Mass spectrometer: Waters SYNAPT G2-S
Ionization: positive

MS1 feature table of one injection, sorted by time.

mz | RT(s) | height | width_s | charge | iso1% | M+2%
144.103 | 18 | 4.2e2 | 10 | - | - | -
258.962 | 20 | 4.4e2 | 9 | - | - | -
159.957 | 21 | 5.7e2 | 22 | - | - | -
189.048 | 27 | 4.8e3 | 4 | - | - | -
174.967 | 27 | 3.7e3 | 3 | - | - | -
143.042 | 27 | 3.2e3 | 7 | - | - | -
144.992 | 27 | 1.1e3 | 10 | - | - | -
138.973 | 28 | 8.7e3 | 3 | - | - | -
269.949 | 28 | 8.5e3 | 3 | - | - | -
101.020 | 28 | 8.1e3 | 6 | - | - | -
131.012 | 28 | 7.3e3 | 6 | - | - | -
156.966 | 28 | 5.1e3 | 3 | - | - | -
103.017 | 28 | 1.6e3 | 3 | - | - | -
125.986 | 28 | 7.7e2 | 4 | - | - | -
273.145 | 29 | 4.2e3 | 3 | - | - | -
347.122 | 30 | 8.1e3 | 3 | - | - | -
189.160 | 30 | 4.5e3 | 3 | - | - | -
250.093 | 32 | 3.4e3 | 4 | - | - | -
395.094 | 32 | 1.6e3 | 5 | - | - | -
141.066 | 33 | 8.9e3 | 7 | - | - | -
132.102 | 33 | 8.2e3 | 4 | - | - | -
160.097 | 33 | 4.4e3 | 4 | - | - | -
689.211 | 33 | 4.1e3 | 4 | - | - | -
144.048 | 33 | 3.7e3 | 4 | - | - | -
114.092 | 33 | 2.1e3 | 4 | - | - | -
157.061 | 33 | 1.5e3 | 6 | - | - | -
307.099 | 33 | 9.3e2 | 7 | - | - | -
189.124 | 34 | 8.9e3 | 5 | - | - | -
527.158 | 34 | 6.5e3 | 5 | 1 | 25 | -
110.072 | 34 | 6.5e3 | 4 | - | - | -
171.077 | 34 | 6.2e3 | 5 | - | - | -
152.082 | 34 | 4.0e3 | 5 | - | - | -
102.055 | 34 | 3.8e3 | 4 | - | - | -
248.113 | 34 | 2.9e3 | 5 | - | - | -
125.071 | 34 | 2.7e3 | 5 | - | - | -
259.141 | 34 | 2.7e3 | 5 | - | - | -
180.077 | 34 | 2.6e3 | 4 | - | - | -
277.090 | 34 | 2.0e3 | 5 | - | - | -
453.125 | 34 | 1.4e3 | 5 | - | - | -
244.079 | 34 | 1.1e3 | 6 | - | - | -
